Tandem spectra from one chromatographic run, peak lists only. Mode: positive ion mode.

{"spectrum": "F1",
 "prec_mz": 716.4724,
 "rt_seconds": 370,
 "peakList": {"106.0862": 12, "118.0843": 12, "175.1366": 12, "176.0658": 11, "218.0999": 10, "233.1809": 14, "256.2629": 11, "265.1177": 11, "281.1445": 13, "285.2692": 11, "294.2562": 12, "301.1707": 11, "302.2686": 100, "302.3240": 20, "303.2371": 10, "303.2733": 16, "304.2838": 53, "305.3004": 16, "306.1379": 12, "418.9182": 11, "423.2993": 11, "437.1958": 43, "523.0007": 14, "559.0162": 12, "563.9241": 14, "567.0535": 11, "567.8679": 13, "569.0670": 13}}

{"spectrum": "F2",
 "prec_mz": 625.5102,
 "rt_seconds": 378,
 "peakList": {"151.0140": 6, "191.9197": 7, "213.0741": 5, "223.0628": 5, "297.9712": 5, "319.0853": 6, "319.1492": 6, "321.0626": 6, "321.2122": 5, "324.2515": 100, "324.3068": 8, "325.2537": 24, "326.2535": 5, "339.0418": 4, "362.0542": 5, "365.2725": 15, "369.0968": 6, "369.9069": 6, "370.0292": 5, "395.1077": 5, "404.9075": 5, "448.0255": 4, "459.2534": 6, "490.1156": 6, "530.9712": 4, "532.2728": 5, "569.0815": 4, "578.7868": 5}}

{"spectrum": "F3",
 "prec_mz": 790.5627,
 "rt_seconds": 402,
 "peakList": {"107.0838": 11, "115.0732": 11, "125.0025": 11, "133.0881": 12, "135.0052": 10, "141.0655": 12, "184.0723": 100, "185.0743": 12, "185.0986": 14, "186.0882": 11, "248.9277": 10, "255.1318": 11, "272.7888": 10, "352.2835": 15, "373.2180": 9, "421.2250": 12, "489.2761": 9, "555.9805": 11, "560.2539": 10, "605.5494": 25, "606.5642": 18, "607.5546": 15, "609.9854": 9, "651.2421": 9, "654.1266": 13, "689.0503": 9, "713.1133": 11, "764.4502": 10}}

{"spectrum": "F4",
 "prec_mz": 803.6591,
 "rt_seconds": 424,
 "peakList": {"82.9427": 18, "95.0853": 15, "124.9980": 10, "144.0034": 9, "146.9814": 9, "166.0625": 14, "184.0726": 100, "262.9506": 10, "319.2665": 10, "361.9636": 10, "363.0005": 9, "401.2401": 11, "471.2027": 10, "495.8491": 10, "551.2281": 11, "553.3490": 10, "557.1524": 10, "559.1436": 9, "590.3262": 10, "632.2225": 9, "649.0975": 10, "652.1194": 9, "661.6223": 17, "662.6122": 11, "679.0314": 11, "765.1202": 13, "800.4619": 13, "801.6714": 11}}

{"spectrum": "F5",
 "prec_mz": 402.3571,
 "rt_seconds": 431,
 "peakList": {"96.0879": 8, "98.9935": 6, "122.0813": 8, "185.0208": 5, "228.1381": 5, "244.1360": 7, "253.0841": 5, "261.1545": 5, "267.0987": 8, "269.1721": 5, "277.0959": 6, "278.2851": 6, "283.2635": 100, "284.1792": 5, "284.2648": 21, "311.2120": 7, "332.9853": 6, "356.2672": 5, "400.2365": 9, "400.3359": 5, "402.3595": 12}}

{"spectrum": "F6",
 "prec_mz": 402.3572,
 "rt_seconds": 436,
 "peakList": {"85.0267": 11, "90.8950": 16, "146.0525": 15, "161.1249": 10, "166.9756": 8, "184.0712": 10, "202.1084": 10, "227.2715": 12, "239.0077": 9, "245.2682": 8, "265.2666": 15, "273.1463": 7, "280.1122": 9, "283.2625": 100, "283.7537": 5, "284.2650": 46, "285.1819": 10, "285.2664": 12, "294.2426": 10, "329.2059": 9, "339.0087": 7, "377.1407": 11, "392.1850": 7, "400.3483": 6}}

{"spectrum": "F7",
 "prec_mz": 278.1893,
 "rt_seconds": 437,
 "peakList": {"84.9626": 8, "105.0671": 6, "110.0601": 6, "115.0518": 6, "117.0680": 6, "121.0257": 25, "147.0633": 7, "149.0231": 100, "149.9587": 5, "150.0257": 6, "154.0805": 5, "166.0701": 4, "191.0889": 10, "196.0838": 5, "201.0417": 5, "203.0818": 5, "221.0840": 6, "264.0863": 4}}

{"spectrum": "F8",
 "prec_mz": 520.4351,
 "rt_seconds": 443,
 "peakList": {"55.0260": 18, "69.0270": 18, "104.1065": 22, "125.0293": 14, "144.9833": 19, "149.0202": 17, "153.1125": 20, "184.0696": 43, "185.1430": 15, "186.9325": 18, "187.0847": 22, "204.0578": 17, "206.2415": 17, "224.0231": 15, "241.9056": 20, "242.2848": 100, "243.0850": 16, "243.2917": 28, "251.1248": 15, "279.1123": 14, "301.1339": 15, "325.2475": 15, "329.0082": 15, "355.9720": 14, "378.9658": 16, "389.2389": 19, "447.0043": 19, "461.2541": 15}}

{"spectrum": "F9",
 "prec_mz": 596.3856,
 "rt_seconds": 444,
 "peakList": {"86.1043": 45, "118.0865": 31, "190.9516": 29, "192.0244": 28, "211.0363": 34, "232.1311": 37, "235.1696": 23, "299.9440": 22, "301.1585": 27, "310.3225": 30, "316.6859": 23, "317.1108": 36, "319.1563": 25, "319.2309": 38, "320.2332": 28, "329.0366": 24, "331.1674": 29, "332.1739": 25, "337.2012": 22, "344.8902": 25, "453.2158": 20, "455.7626": 27, "489.0645": 20, "492.2171": 20, "506.3010": 20, "510.2627": 24, "531.4019": 20, "596.3868": 100}}

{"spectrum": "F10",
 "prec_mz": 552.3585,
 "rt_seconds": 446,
 "peakList": {"123.1159": 33, "155.0690": 41, "171.0609": 37, "184.0727": 74, "188.1544": 25, "189.1619": 42, "208.0406": 23, "221.1193": 36, "222.1225": 26, "228.2734": 41, "233.1162": 32, "239.1428": 22, "254.8583": 30, "269.9687": 42, "271.1523": 31, "272.2893": 28, "277.2152": 33, "284.2661": 23, "289.0824": 26, "324.1256": 30, "337.9699": 30, "373.3900": 23, "379.1816": 26, "419.1744": 27, "425.2276": 23, "464.7433": 30, "547.8769": 29, "552.3588": 100}}

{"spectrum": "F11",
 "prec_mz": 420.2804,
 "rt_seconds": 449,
 "peakList": {"103.0555": 20, "111.0446": 27, "112.0503": 31, "115.9298": 32, "127.0353": 32, "128.0816": 28, "142.0634": 25, "147.0488": 26, "153.0607": 20, "155.0691": 18, "161.1326": 24, "171.0381": 32, "172.0769": 24, "182.9315": 19, "185.0779": 17, "186.9105": 18, "228.9288": 16, "232.0948": 18, "247.0836": 18, "293.1339": 75, "295.1417": 29, "311.8932": 21, "320.0305": 17, "320.1909": 21, "333.1703": 17, "359.2494": 26, "395.9221": 26, "420.2789": 100}}

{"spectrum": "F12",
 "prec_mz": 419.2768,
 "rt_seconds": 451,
 "peakList": {"127.0285": 6, "130.0213": 5, "149.0248": 9, "155.0666": 9, "171.0641": 5, "172.0707": 7, "177.1649": 6, "183.0928": 4, "184.0786": 4, "187.0654": 4, "200.0985": 4, "202.1084": 4, "209.1116": 5, "213.0711": 5, "262.1259": 4, "292.1154": 4, "293.1349": 16, "315.2008": 13, "332.6811": 4, "333.1678": 7, "335.1657": 4, "341.7409": 5, "347.1938": 4, "356.6542": 4, "359.2003": 5, "362.1600": 5, "366.1620": 4, "419.2785": 100}}

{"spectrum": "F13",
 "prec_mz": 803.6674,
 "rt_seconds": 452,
 "peakList": {"107.0816": 11, "125.0023": 13, "160.9054": 7, "173.0978": 9, "184.0730": 100, "185.0708": 9, "185.0912": 14, "339.2868": 7, "364.1599": 9, "406.9016": 11, "508.7502": 9, "521.4589": 8, "541.9838": 8, "552.8668": 7, "562.9473": 9, "577.5102": 12, "598.4625": 11, "605.5687": 7, "658.9946": 7, "661.6016": 12, "662.6329": 10, "664.6300": 9, "673.4943": 8, "704.6598": 11, "713.7650": 10, "733.1031": 10, "753.1033": 8, "800.5734": 8}}

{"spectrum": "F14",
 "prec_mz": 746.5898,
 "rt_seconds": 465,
 "peakList": {"50.9999": 9, "99.1203": 6, "111.1138": 7, "129.0621": 8, "133.0857": 7, "136.0743": 8, "177.1133": 9, "184.0728": 100, "185.0775": 10, "205.1067": 7, "225.1251": 11, "293.1595": 9, "309.2065": 7, "310.3156": 7, "315.2020": 8, "333.1638": 7, "350.9414": 7, "419.8305": 7, "481.8119": 7, "547.3334": 14, "552.1199": 8, "560.9124": 8, "605.5496": 24, "606.5503": 7, "654.6193": 7, "725.7222": 6, "743.4037": 7, "746.5954": 10}}

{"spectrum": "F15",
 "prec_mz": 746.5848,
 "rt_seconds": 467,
 "peakList": {"86.0961": 11, "117.1037": 9, "140.0733": 8, "169.0397": 10, "184.0730": 100, "190.1095": 9, "261.1521": 8, "267.2671": 9, "291.2433": 11, "313.2819": 10, "336.0038": 13, "349.1677": 11, "350.1341": 8, "391.2180": 10, "413.2707": 8, "420.2424": 8, "441.3026": 8, "468.3639": 8, "485.0160": 8, "577.5019": 8, "603.5391": 12, "603.6198": 8, "606.5625": 10, "607.5494": 12, "608.5822": 8, "743.4048": 13, "743.4911": 9, "744.4155": 8}}

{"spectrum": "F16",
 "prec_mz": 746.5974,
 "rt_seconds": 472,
 "peakList": {"95.0813": 11, "97.1001": 10, "111.1137": 11, "168.0510": 11, "169.1635": 11, "171.1550": 11, "177.0643": 11, "177.1102": 20, "177.1384": 10, "184.0720": 100, "185.0994": 12, "261.0616": 11, "265.2535": 11, "388.9441": 12, "428.7521": 10, "429.0073": 10, "435.1432": 10, "456.3568": 10, "498.2196": 10, "505.1206": 11, "508.3792": 10, "587.3351": 14, "603.5283": 12, "605.5472": 33, "606.5524": 13, "660.6595": 11, "729.5339": 17, "746.5995": 20}}

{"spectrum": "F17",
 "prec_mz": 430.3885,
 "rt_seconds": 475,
 "peakList": {"82.9480": 10, "109.0976": 8, "119.0822": 14, "120.9791": 6, "121.0644": 11, "125.0023": 6, "134.0689": 14, "160.0694": 8, "171.1324": 12, "172.1420": 9, "203.1129": 12, "204.2533": 7, "210.1015": 8, "216.1433": 8, "218.0882": 9, "220.1332": 12, "237.0387": 9, "247.2365": 10, "249.2598": 8, "262.7119": 6, "311.2944": 100, "312.2994": 41, "313.3024": 9, "333.1308": 5, "392.0039": 9, "427.2674": 6, "428.2336": 10, "430.3918": 6}}

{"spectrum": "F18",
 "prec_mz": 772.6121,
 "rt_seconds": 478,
 "peakList": {"90.9766": 13, "124.9980": 11, "182.8670": 13, "184.0735": 100, "185.0765": 10, "194.9998": 14, "230.1456": 11, "232.0251": 10, "266.2520": 11, "294.0076": 10, "316.9761": 11, "321.1517": 13, "326.8085": 14, "332.3152": 10, "376.7513": 11, "394.3337": 10, "397.0502": 10, "397.8587": 10, "439.0168": 11, "445.0055": 10, "520.4205": 14, "559.3598": 11, "633.5837": 17, "636.5984": 10, "658.4341": 11, "672.2472": 11, "710.5140": 11, "733.5291": 10}}

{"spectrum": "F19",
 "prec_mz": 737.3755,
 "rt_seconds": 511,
 "peakList": {"123.1139": 15, "159.0001": 17, "168.9415": 15, "184.0725": 47, "188.1002": 19, "221.1434": 13, "243.2492": 10, "267.2911": 15, "288.2892": 10, "298.0332": 11, "303.1407": 10, "331.1714": 14, "340.1888": 11, "353.2691": 11, "373.3523": 13, "460.1915": 12, "602.5749": 14, "621.3193": 12, "677.7271": 12, "679.4188": 100, "679.4811": 17, "679.4909": 21, "680.4277": 24, "681.4232": 19, "695.3907": 12, "699.1629": 10, "734.7684": 11, "735.3666": 13}}

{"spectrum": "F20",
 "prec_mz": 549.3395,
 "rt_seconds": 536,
 "peakList": {"107.0837": 13, "144.0845": 16, "161.0629": 17, "162.0979": 14, "172.0013": 14, "181.0168": 15, "184.8913": 14, "189.0636": 14, "208.9995": 18, "239.2414": 15, "246.1096": 14, "247.0491": 13, "250.1017": 15, "263.1471": 18, "265.0660": 20, "276.1602": 15, "325.0921": 17, "347.0642": 13, "351.9660": 14, "377.1944": 20, "390.2272": 14, "414.6857": 17, "437.2148": 31, "438.2285": 19, "489.3168": 37, "546.3734": 17, "547.3517": 22, "549.3444": 100}}

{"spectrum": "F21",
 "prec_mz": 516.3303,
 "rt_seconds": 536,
 "peakList": {"118.0412": 14, "149.0595": 15, "149.0968": 15, "157.0982": 15, "158.1014": 14, "165.0625": 19, "177.1095": 16, "202.1203": 35, "203.1330": 17, "205.1168": 14, "221.1188": 13, "222.1406": 13, "230.1186": 27, "248.1270": 77, "249.1296": 32, "254.2475": 14, "257.1200": 14, "266.1407": 71, "266.1732": 26, "268.1562": 14, "269.1010": 14, "283.1182": 14, "313.3098": 13, "328.0856": 14, "344.1849": 16, "404.2053": 35, "456.3102": 37, "516.3293": 100}}

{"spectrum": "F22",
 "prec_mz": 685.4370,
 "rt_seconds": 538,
 "peakList": {"97.1023": 9, "107.9630": 8, "133.1180": 12, "184.0750": 14, "212.2397": 8, "250.1800": 12, "254.2438": 8, "257.9944": 9, "272.1885": 10, "299.1190": 8, "310.2776": 9, "325.2836": 10, "344.3116": 8, "371.1704": 8, "374.2328": 9, "377.0182": 8, "404.9684": 8, "429.0990": 9, "446.3224": 9, "504.4073": 10, "552.3290": 9, "553.3498": 11, "608.4404": 8, "609.4036": 8, "609.4177": 8, "664.4600": 8, "683.5309": 8, "685.4367": 100}}

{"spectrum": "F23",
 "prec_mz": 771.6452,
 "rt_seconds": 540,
 "peakList": {"84.1001": 5, "85.0123": 5, "86.0953": 6, "123.1185": 7, "136.0816": 5, "137.0991": 5, "143.8463": 5, "146.9817": 5, "149.1344": 5, "151.9245": 5, "175.1444": 8, "184.0733": 100, "184.1141": 5, "185.0736": 8, "185.0941": 5, "209.1783": 6, "228.1971": 5, "267.2720": 5, "577.5359": 5, "582.4429": 5, "589.5164": 5, "628.5442": 7, "633.5888": 12, "654.4223": 5, "709.5125": 11, "711.5317": 6, "725.5522": 5, "768.5865": 5}}

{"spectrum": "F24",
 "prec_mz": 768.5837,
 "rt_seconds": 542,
 "peakList": {"184.0732": 100, "185.0735": 30, "191.9970": 16, "192.0273": 17, "195.0027": 14, "206.1529": 16, "216.9187": 17, "236.1676": 15, "244.8422": 15, "339.2874": 19, "354.2673": 14, "358.7449": 15, "401.3676": 19, "410.0641": 21, "430.2975": 19, "550.3746": 20, "556.8618": 13, "565.5689": 17, "577.5047": 14, "579.5192": 14, "580.5245": 14, "588.5167": 18, "625.3093": 16, "632.5827": 20, "707.4974": 23, "709.5126": 20, "711.4738": 15, "711.5308": 20}}

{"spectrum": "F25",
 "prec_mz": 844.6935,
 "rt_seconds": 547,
 "peakList": {"78.9970": 8, "109.1030": 7, "124.0575": 8, "173.1453": 6, "184.0730": 100, "184.1042": 9, "185.0798": 7, "207.9981": 6, "239.2355": 9, "254.2752": 10, "308.3091": 6, "327.2293": 7, "352.2835": 8, "354.2862": 6, "359.0313": 6, "420.8619": 6, "456.3023": 7, "543.1378": 7, "546.2090": 6, "584.9972": 7, "601.5117": 7, "625.5234": 7, "659.6003": 22, "661.6104": 22, "703.6537": 7, "703.9490": 7, "708.0212": 7, "842.7538": 7}}

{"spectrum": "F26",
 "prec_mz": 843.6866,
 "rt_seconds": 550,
 "peakList": {"90.9880": 8, "104.1096": 7, "121.0996": 8, "164.0247": 7, "181.1080": 6, "184.0437": 7, "184.0734": 100, "191.1276": 6, "207.9988": 19, "209.0042": 7, "267.2748": 6, "320.0379": 6, "393.1664": 7, "406.3291": 6, "421.1718": 6, "452.3871": 6, "483.2487": 6, "524.3098": 6, "531.3748": 6, "617.0209": 8, "657.5946": 6, "659.5950": 20, "661.6170": 14, "662.6380": 8, "704.6557": 6, "780.4271": 6, "784.5955": 7, "836.6823": 6}}

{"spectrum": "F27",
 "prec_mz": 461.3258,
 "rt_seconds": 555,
 "peakList": {"108.0403": 10, "109.0988": 10, "141.1220": 11, "149.0904": 14, "168.0356": 15, "184.0651": 8, "185.8901": 13, "209.1318": 8, "244.2638": 9, "254.2496": 14, "256.1804": 13, "270.0114": 9, "283.2852": 8, "285.0076": 10, "297.3161": 9, "323.1890": 10, "336.9879": 12, "380.3286": 10, "396.8719": 12, "401.2001": 9, "424.3676": 10, "427.3540": 14, "461.3232": 100}}

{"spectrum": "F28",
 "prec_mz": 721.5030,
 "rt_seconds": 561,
 "peakList": {"56.8921": 8, "111.1158": 9, "113.0710": 10, "121.0994": 12, "151.0091": 12, "155.0987": 9, "158.9672": 9, "175.1349": 9, "184.0728": 100, "233.1716": 10, "237.1153": 9, "272.1714": 9, "279.2767": 8, "341.3037": 8, "342.3181": 8, "346.1722": 9, "365.2419": 8, "419.8342": 8, "455.3339": 8, "577.5090": 14, "578.5137": 8, "604.5176": 8, "605.5502": 33, "606.5627": 8, "679.4453": 8, "687.4377": 9, "718.4594": 8, "718.5422": 8}}

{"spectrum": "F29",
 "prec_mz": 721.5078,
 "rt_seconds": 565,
 "peakList": {"58.0875": 14, "87.0440": 12, "95.0815": 12, "113.0965": 11, "118.0996": 13, "122.1014": 11, "123.1162": 15, "143.0129": 13, "159.1355": 13, "167.1018": 11, "175.1323": 14, "184.0729": 100, "185.0776": 12, "206.9930": 12, "233.1732": 11, "242.2861": 12, "247.2370": 11, "261.1521": 11, "266.2632": 11, "304.8495": 13, "310.8168": 11, "461.2797": 11, "482.3623": 12, "533.0031": 13, "577.5193": 19, "605.5497": 28, "606.5383": 21, "718.4636": 15}}

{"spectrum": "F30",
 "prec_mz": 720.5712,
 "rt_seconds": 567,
 "peakList": {"96.0882": 11, "99.0393": 10, "109.9852": 10, "123.1161": 10, "147.0152": 10, "184.0730": 100, "189.0693": 9, "191.1193": 11, "233.1773": 12, "237.1156": 9, "265.2508": 11, "267.1124": 10, "268.9478": 8, "270.1423": 9, "275.1247": 10, "310.8237": 8, "443.2673": 9, "466.9923": 9, "496.2832": 8, "554.7951": 10, "577.5174": 18, "580.5294": 9, "605.5502": 23, "606.5555": 19, "686.4957": 8, "703.6166": 9, "718.4552": 12, "720.5692": 13}}

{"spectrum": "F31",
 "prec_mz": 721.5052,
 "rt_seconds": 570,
 "peakList": {"58.9588": 13, "86.0932": 17, "115.0688": 16, "149.1292": 16, "175.1308": 15, "184.0717": 100, "185.0749": 25, "265.2460": 13, "266.2472": 13, "308.2877": 14, "330.9141": 15, "331.8912": 14, "336.8309": 13, "340.1700": 13, "341.3075": 27, "361.2602": 15, "364.1298": 16, "393.3236": 13, "484.3631": 14, "492.3971": 14, "506.4261": 13, "578.5303": 13, "603.5358": 16, "605.5504": 25, "607.5794": 15, "621.4276": 14, "621.5366": 17, "718.4557": 15}}

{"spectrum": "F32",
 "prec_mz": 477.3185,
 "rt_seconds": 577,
 "peakList": {"104.9998": 13, "128.0770": 15, "137.1011": 11, "153.0542": 71, "155.0592": 13, "187.1171": 13, "194.0543": 14, "197.1151": 11, "212.9465": 13, "226.2508": 11, "233.1587": 15, "250.1615": 11, "251.0457": 13, "253.0755": 13, "254.0372": 15, "266.1384": 13, "282.2089": 17, "291.1242": 27, "311.2883": 24, "312.2971": 14, "313.2920": 15, "343.3120": 12, "365.1955": 66, "365.3295": 11, "366.2014": 32, "367.1936": 12, "371.3152": 15, "477.3189": 100}}

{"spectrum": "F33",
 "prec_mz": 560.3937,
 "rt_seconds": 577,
 "peakList": {"102.0931": 10, "151.0165": 10, "151.0764": 45, "154.0919": 15, "175.0710": 10, "179.0694": 90, "180.0359": 13, "180.0723": 19, "181.0857": 17, "191.2153": 11, "197.0804": 72, "198.0837": 17, "215.0951": 11, "219.1704": 12, "236.1353": 23, "239.0899": 46, "254.2456": 18, "257.1120": 13, "279.0886": 18, "295.1573": 10, "387.2212": 10, "446.2569": 16, "448.2663": 23, "449.2704": 12, "492.3954": 12, "500.3751": 17, "558.3765": 67, "560.3920": 100}}

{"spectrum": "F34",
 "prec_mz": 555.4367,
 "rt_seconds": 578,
 "peakList": {"104.0710": 15, "107.0529": 13, "135.1160": 13, "148.1573": 14, "149.0551": 12, "151.0739": 23, "163.1119": 13, "166.0855": 14, "174.1326": 14, "179.0713": 20, "181.1204": 19, "197.0807": 41, "202.1207": 34, "204.1387": 38, "208.1330": 25, "222.1197": 13, "234.1090": 30, "236.1282": 100, "237.1275": 16, "239.0971": 13, "248.1289": 16, "254.1373": 18, "272.1715": 14, "276.1232": 44, "311.3025": 16, "446.2566": 14, "447.2534": 13, "553.4025": 16}}

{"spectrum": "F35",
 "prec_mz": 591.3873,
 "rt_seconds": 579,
 "peakList": {"80.0535": 10, "123.0367": 11, "124.0872": 9, "125.0892": 11, "133.1071": 8, "201.1095": 9, "225.1789": 7, "227.0890": 10, "232.1070": 10, "235.1301": 9, "244.1242": 9, "263.1312": 8, "310.3099": 11, "316.2582": 10, "329.2568": 8, "368.3223": 8, "393.2224": 8, "449.3831": 7, "461.2495": 11, "479.0062": 9, "479.2629": 27, "480.2657": 12, "481.2815": 7, "553.3118": 9, "560.2960": 8, "588.5455": 14, "589.3990": 9, "591.3856": 100}}

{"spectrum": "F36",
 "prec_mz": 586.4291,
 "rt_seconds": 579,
 "peakList": {"87.0959": 14, "101.0693": 13, "109.0615": 13, "117.0907": 16, "118.0850": 18, "131.0776": 16, "133.0651": 18, "161.0625": 30, "163.0770": 48, "169.8729": 19, "179.0653": 24, "181.0490": 52, "181.0798": 16, "194.0766": 14, "203.9923": 17, "207.0659": 30, "209.0804": 43, "225.0758": 22, "233.1925": 16, "235.0569": 35, "253.0702": 100, "254.0705": 15, "254.2519": 28, "309.1324": 14, "362.2057": 14, "472.2952": 15, "555.3663": 19, "584.3924": 21}}

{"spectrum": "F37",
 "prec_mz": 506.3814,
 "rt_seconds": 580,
 "peakList": {"82.0220": 6, "86.0564": 8, "121.0974": 8, "124.0465": 10, "144.0966": 7, "164.9298": 6, "204.9560": 6, "236.1280": 7, "241.1733": 8, "244.2629": 9, "246.1504": 7, "253.1468": 16, "253.9836": 8, "254.2476": 100, "255.2544": 28, "268.2614": 10, "285.8105": 8, "330.2459": 7, "346.7906": 7, "360.1470": 6, "369.1660": 7, "374.2747": 6, "427.2311": 8, "440.2466": 7, "448.3778": 7, "481.6508": 8, "503.1575": 8, "506.3779": 36}}

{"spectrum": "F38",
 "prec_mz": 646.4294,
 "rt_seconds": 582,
 "peakList": {"90.0650": 10, "110.0686": 9, "131.1049": 9, "134.0645": 8, "137.0198": 8, "150.1263": 8, "152.0738": 9, "154.0955": 8, "163.1476": 9, "205.0850": 12, "207.1369": 12, "223.0977": 13, "234.1515": 17, "244.2174": 9, "280.1550": 13, "365.1893": 13, "474.2796": 17, "475.2829": 8, "532.2802": 9, "534.2929": 12, "584.3908": 13, "586.4087": 12, "587.4091": 8, "588.4300": 10, "589.3851": 10, "590.4135": 10, "644.4146": 30, "646.4271": 100}}

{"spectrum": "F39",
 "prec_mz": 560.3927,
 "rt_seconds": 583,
 "peakList": {"89.1036": 7, "135.0791": 13, "151.0750": 10, "162.1259": 12, "163.1102": 13, "169.0862": 7, "179.0681": 12, "180.1386": 13, "189.1048": 8, "190.1214": 22, "191.1029": 13, "193.0810": 7, "216.0969": 9, "218.1160": 9, "236.1260": 20, "252.1215": 13, "254.1403": 44, "255.1444": 10, "277.1225": 11, "284.2586": 11, "336.1420": 12, "388.2469": 34, "389.2487": 14, "448.2679": 25, "500.3700": 33, "501.3788": 19, "558.3739": 12, "560.3932": 100}}

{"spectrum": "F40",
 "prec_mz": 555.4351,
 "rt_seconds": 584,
 "peakList": {"49.9786": 6, "101.0716": 6, "107.0468": 8, "145.1029": 13, "162.1284": 10, "163.1104": 15, "164.1163": 6, "180.1361": 6, "190.1216": 25, "191.1074": 13, "191.1256": 7, "197.0790": 6, "206.1128": 6, "208.1391": 7, "209.1182": 8, "210.1147": 6, "217.1061": 6, "218.1144": 5, "230.0884": 6, "236.1275": 100, "237.1319": 15, "252.1243": 12, "254.1392": 31, "254.2469": 8, "255.1433": 8, "391.2820": 9, "392.2793": 9, "498.3575": 6}}

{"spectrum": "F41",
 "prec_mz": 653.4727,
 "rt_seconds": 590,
 "peakList": {"101.0696": 16, "101.0854": 13, "117.0864": 8, "164.0120": 9, "168.1105": 8, "170.9862": 9, "184.0707": 9, "198.9616": 9, "228.1353": 9, "228.1627": 10, "229.1456": 10, "245.1285": 10, "246.1505": 15, "247.1343": 32, "256.1297": 16, "265.0695": 12, "274.1443": 30, "276.1378": 8, "292.1554": 100, "293.1633": 17, "294.1748": 9, "310.1656": 52, "311.1650": 13, "334.1642": 9, "382.2270": 8, "391.3082": 8, "395.3491": 10, "650.4629": 12}}

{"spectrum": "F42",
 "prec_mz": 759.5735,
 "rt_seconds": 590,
 "peakList": {"184.0735": 100, "185.0778": 5, "391.2817": 91, "391.3390": 5, "392.2838": 21}}

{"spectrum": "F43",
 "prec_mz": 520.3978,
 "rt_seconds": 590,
 "peakList": {"80.9471": 6, "85.0983": 8, "129.0509": 9, "153.0633": 7, "155.0594": 12, "156.9662": 8, "197.0818": 10, "201.1575": 6, "244.2796": 7, "254.2472": 100, "254.3068": 9, "255.2473": 18, "256.2497": 8, "258.2528": 7, "267.1546": 6, "268.2669": 14, "282.2904": 7, "311.2900": 7, "311.3356": 8, "327.3479": 7, "345.2856": 6, "369.3684": 9, "406.3531": 7, "450.2502": 7, "501.1574": 10, "504.4335": 6, "517.3796": 10, "520.3969": 41}}

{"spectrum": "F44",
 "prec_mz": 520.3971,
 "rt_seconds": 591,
 "peakList": {"87.0421": 4, "117.0950": 5, "127.0556": 5, "129.9512": 6, "130.0985": 6, "145.0981": 4, "149.0905": 4, "169.0862": 5, "233.1409": 4, "245.2623": 4, "254.2054": 6, "254.2488": 100, "255.2529": 16, "256.2546": 9, "268.2609": 13, "405.2800": 4, "437.2446": 5, "439.7838": 4, "518.4554": 4, "520.3973": 18}}

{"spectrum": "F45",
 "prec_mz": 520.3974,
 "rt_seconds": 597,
 "peakList": {"231.1083": 4, "247.2364": 4, "254.2476": 100, "255.2509": 21, "256.2558": 5, "520.3969": 48}}

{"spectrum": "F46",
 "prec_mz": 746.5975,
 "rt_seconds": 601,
 "peakList": {"86.0933": 6, "98.0781": 6, "104.0407": 7, "117.0886": 7, "123.1139": 7, "133.0847": 6, "149.1307": 7, "149.9266": 6, "157.1207": 7, "159.1003": 7, "164.9151": 12, "184.0737": 100, "185.0769": 12, "215.1423": 6, "247.1587": 6, "259.0872": 7, "312.0620": 8, "342.3074": 9, "360.3312": 6, "415.2691": 7, "483.2792": 7, "519.2695": 7, "546.2040": 7, "582.1109": 8, "603.5414": 8, "605.5526": 19, "606.5547": 12, "607.5527": 9}}

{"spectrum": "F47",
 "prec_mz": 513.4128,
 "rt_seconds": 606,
 "peakList": {"88.0726": 7, "141.0701": 7, "149.1341": 6, "160.9611": 5, "183.1171": 5, "196.1312": 5, "197.0872": 5, "221.2733": 7, "231.0210": 5, "244.2639": 5, "252.2314": 4, "254.2508": 11, "255.2491": 5, "256.2575": 5, "268.2619": 28, "269.2601": 5, "272.2700": 5, "283.2687": 5, "300.2927": 4, "353.1194": 7, "419.1383": 4, "443.2628": 6, "452.4122": 5, "456.3443": 5, "457.2620": 5, "457.4193": 6, "511.3776": 6, "513.4120": 100}}

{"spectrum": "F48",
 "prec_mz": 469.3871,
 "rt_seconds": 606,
 "peakList": {"125.0914": 4, "128.1198": 6, "133.0536": 4, "148.0848": 6, "210.0902": 5, "213.2222": 4, "229.0913": 4, "247.2336": 4, "272.2995": 3, "304.1658": 3, "337.0756": 3, "340.0016": 4, "379.2634": 5, "387.0492": 6, "422.3228": 5, "425.2855": 3, "431.3990": 4, "467.2283": 3, "467.4260": 3, "467.5206": 4, "469.3859": 100}}

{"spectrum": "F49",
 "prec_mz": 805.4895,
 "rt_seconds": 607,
 "peakList": {"95.0835": 14, "110.0019": 13, "118.0932": 12, "136.8943": 13, "149.0567": 13, "159.0854": 12, "163.1093": 14, "164.9120": 13, "184.0736": 100, "185.0765": 23, "233.1775": 21, "247.1183": 13, "331.0559": 12, "341.9732": 12, "366.1932": 12, "415.1770": 44, "416.1801": 42, "471.2422": 24, "472.2388": 16, "473.2369": 21, "527.3041": 40, "528.2979": 25, "563.2278": 29, "581.2294": 13, "626.5184": 13, "660.4515": 12, "688.6229": 13, "732.4055": 19}}

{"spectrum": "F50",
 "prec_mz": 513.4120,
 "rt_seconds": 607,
 "peakList": {"109.0990": 9, "119.1020": 11, "142.9369": 10, "163.1122": 9, "184.8808": 11, "190.9026": 8, "210.2259": 9, "214.0767": 12, "228.7548": 10, "234.1469": 8, "249.9199": 9, "255.2272": 10, "255.2550": 18, "256.2632": 9, "268.2640": 22, "273.1370": 9, "284.2635": 9, "300.2981": 9, "311.2973": 9, "351.2696": 9, "384.1807": 10, "398.2400": 8, "445.2368": 9, "449.4074": 9, "455.3477": 9, "470.4097": 11, "471.3803": 11, "513.4144": 100}}

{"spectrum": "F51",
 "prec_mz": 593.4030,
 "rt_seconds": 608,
 "peakList": {"115.0754": 10, "119.0846": 8, "142.9383": 25, "151.0655": 8, "167.0670": 16, "177.0615": 10, "178.1216": 8, "193.0479": 8, "195.0631": 17, "213.0742": 50, "214.0781": 15, "269.1389": 10, "287.1395": 10, "310.3102": 25, "326.3095": 12, "327.3333": 8, "405.1864": 10, "421.2606": 8, "457.2794": 9, "466.1980": 8, "479.2644": 17, "480.2650": 12, "481.2797": 30, "490.4243": 8, "533.3817": 38, "590.5857": 9, "591.3863": 42, "593.4016": 100}}

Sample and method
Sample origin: Homo sapiens
Instrument: maXis
This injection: time: day -230; method: maXis; clinical group: non-cystic fibrosis; material: sputum
Project: Rapid Response non-CF1
Tags: sputum
